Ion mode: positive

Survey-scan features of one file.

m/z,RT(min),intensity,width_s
644.621,16.02,1.1e2,8
549.510,16.02,7.8e1,7
141.965,16.02,5.9e1,5
673.658,16.02,5.1e1,4
633.614,16.03,8.8e1,4
496.494,16.04,8.6e1,4
545.502,16.04,3.8e1,4
665.660,16.06,7.9e1,3
668.678,16.06,4.9e1,4
498.877,16.06,2.8e1,8
508.504,16.07,1.0e2,6
614.572,16.07,1.0e2,5
672.665,16.07,9.8e1,5
484.500,16.07,5.9e1,4
714.680,16.07,4.9e1,5
671.641,16.07,4.4e1,3
518.470,16.07,5.2e1,6
406.341,16.08,1.0e2,4
692.681,16.08,9.0e1,4
572.525,16.08,8.7e1,6
514.526,16.08,5.5e1,5
740.715,16.08,4.4e1,7
103.963,16.08,2.8e1,4
482.474,16.09,7.7e1,4
680.696,16.09,6.8e1,3
619.599,16.10,1.0e2,8
532.484,16.10,7.5e1,4
506.480,16.10,7.3e1,9
702.650,16.10,6.6e1,4
523.482,16.10,4.6e1,6
681.679,16.10,3.9e1,6
384.355,16.10,3.7e1,8
456.473,16.10,2.7e1,4
689.664,16.11,4.0e1,4
754.741,16.11,2.8e1,5
512.522,16.12,1.1e2,4
676.682,16.12,1.1e2,4
494.482,16.12,7.6e1,9
768.746,16.12,2.2e1,3
520.503,16.13,8.9e1,7
468.456,16.13,3.9e1,2
595.577,16.13,9.5e1,4
563.548,16.13,8.9e1,13
603.568,16.14,9.3e1,3
511.507,16.14,5.1e1,5
146.987,16.15,5.9e1,5
772.744,16.15,2.8e1,6
113.020,16.16,2.6e1,8
665.651,16.17,6.3e1,3
659.599,16.18,5.9e1,3
452.427,16.18,2.8e1,6
796.764,16.18,2.3e1,4
565.557,16.19,1.1e2,6
653.672,16.19,7.4e1,5
649.651,16.20,9.2e1,6
570.584,16.20,8.0e1,6
600.529,16.20,5.8e1,3
714.660,16.20,4.6e1,3
585.578,16.21,3.0e1,4
626.628,16.22,1.1e2,5
560.533,16.23,1.0e2,7
406.332,16.23,9.0e1,5
482.475,16.23,7.0e1,8
472.483,16.23,3.1e1,5
326.868,16.23,2.0e1,4
680.691,16.24,8.9e1,5
556.564,16.24,8.2e1,7
575.528,16.24,7.6e1,4
666.679,16.24,9.7e1,5
146.984,16.24,5.7e1,3
523.507,16.24,5.7e1,4
129.990,16.24,3.0e1,17
738.717,16.24,2.3e1,5
537.533,16.25,6.3e1,4
714.698,16.25,5.6e1,5
338.357,16.25,4.2e1,4
630.193,16.25,4.1e1,3
111.521,16.25,3.4e1,7
184.992,16.26,1.1e2,15
651.127,16.26,7.3e1,4
698.678,16.26,6.4e1,5
718.732,16.27,7.1e1,4
583.581,16.27,6.6e1,4
642.226,16.27,5.3e1,3
549.499,16.27,5.0e1,4
533.471,16.27,4.2e1,6
100.513,16.27,3.4e1,7
621.613,16.28,1.1e2,6
704.697,16.29,7.6e1,4
677.679,16.29,6.5e1,8
511.536,16.29,4.2e1,4
355.277,16.29,3.0e1,5
711.714,16.29,2.5e1,5
563.536,16.29,7.6e1,5
503.424,16.29,3.6e1,4
567.575,16.30,1.1e2,5
692.702,16.30,7.7e1,4
557.558,16.30,5.7e1,3
547.491,16.30,5.5e1,2
743.679,16.30,2.3e1,5
672.656,16.31,1.0e2,5
551.550,16.31,1.0e2,6
556.557,16.31,9.5e1,4
546.517,16.31,8.8e1,4
520.481,16.31,7.0e1,5
531.451,16.31,4.3e1,3
653.540,16.31,2.4e1,5
595.595,16.32,1.1e2,4
684.649,16.32,6.0e1,3
642.608,16.33,9.0e1,4
129.995,16.33,4.0e1,7
478.447,16.33,3.4e1,5
485.353,16.33,2.7e1,4
567.565,16.34,1.1e2,3
690.691,16.34,1.0e2,9
572.519,16.35,7.9e1,3
146.984,16.35,5.5e1,4
635.634,16.35,9.5e1,6
628.597,16.35,9.3e1,4
102.093,16.35,3.1e1,3
508.497,16.36,1.0e2,5
141.961,16.36,4.4e1,7
441.329,16.36,3.6e1,4
469.931,16.36,3.5e1,4
652.657,16.37,1.0e2,3
103.961,16.37,3.0e1,3
471.324,16.37,2.4e1,4
577.557,16.38,1.0e2,6
529.484,16.38,3.3e1,5
631.610,16.39,8.3e1,4
518.474,16.39,6.1e1,7
628.583,16.40,9.8e1,5
494.478,16.40,7.5e1,5
430.919,16.40,7.3e1,4
700.657,16.40,6.6e1,4
545.525,16.40,3.3e1,5
627.648,16.40,3.3e1,4
760.745,16.40,2.8e1,3
688.677,16.40,9.4e1,5
265.965,16.40,7.7e1,4
492.439,16.40,3.0e1,3
577.545,16.41,1.0e2,5
688.687,16.41,9.3e1,6
677.668,16.41,6.2e1,3
551.531,16.42,7.6e1,3
657.645,16.42,5.5e1,5
530.474,16.42,3.9e1,6
614.565,16.43,9.4e1,14
508.493,16.43,9.4e1,6
625.615,16.43,8.0e1,5
525.523,16.43,6.6e1,7
638.670,16.44,1.0e2,4
597.617,16.44,8.2e1,4
627.551,16.44,5.0e1,6
746.729,16.44,3.8e1,4
507.476,16.44,3.7e1,6
407.326,16.44,3.2e1,6
624.220,16.44,3.0e1,4
565.549,16.45,9.1e1,5
586.560,16.45,8.1e1,4
793.584,16.45,7.2e1,2
642.607,16.46,1.0e2,5
560.530,16.46,9.8e1,4
656.617,16.46,8.4e1,3
506.474,16.46,7.5e1,4
677.689,16.46,5.6e1,3
655.643,16.46,4.2e1,6
526.541,16.47,1.1e2,4
647.631,16.47,9.8e1,6
563.542,16.47,9.3e1,6
397.338,16.47,7.8e1,4
567.575,16.48,1.0e2,5
600.552,16.48,8.0e1,10
703.669,16.48,4.7e1,4
470.487,16.48,3.8e1,6
770.881,16.48,3.1e1,4
664.678,16.49,1.0e2,5
643.588,16.50,7.1e1,5
744.729,16.50,4.1e1,5
534.507,16.51,1.0e2,12
690.691,16.51,9.9e1,6
186.990,16.51,3.2e1,6
678.688,16.51,9.8e1,3
702.922,16.51,4.0e1,5
729.709,16.51,2.8e1,4
478.430,16.51,2.8e1,4
136.026,16.51,1.6e1,5
510.504,16.52,1.0e2,10
146.987,16.52,6.4e1,20
659.605,16.52,5.8e1,4
103.962,16.52,2.5e1,4
542.558,16.53,5.5e1,4
561.519,16.54,6.9e1,6
530.479,16.54,4.0e1,4
736.763,16.54,2.7e1,4
589.553,16.55,8.5e1,5
684.630,16.55,5.9e1,9
454.442,16.55,2.6e1,3
603.563,16.56,8.8e1,9
688.684,16.57,9.4e1,3
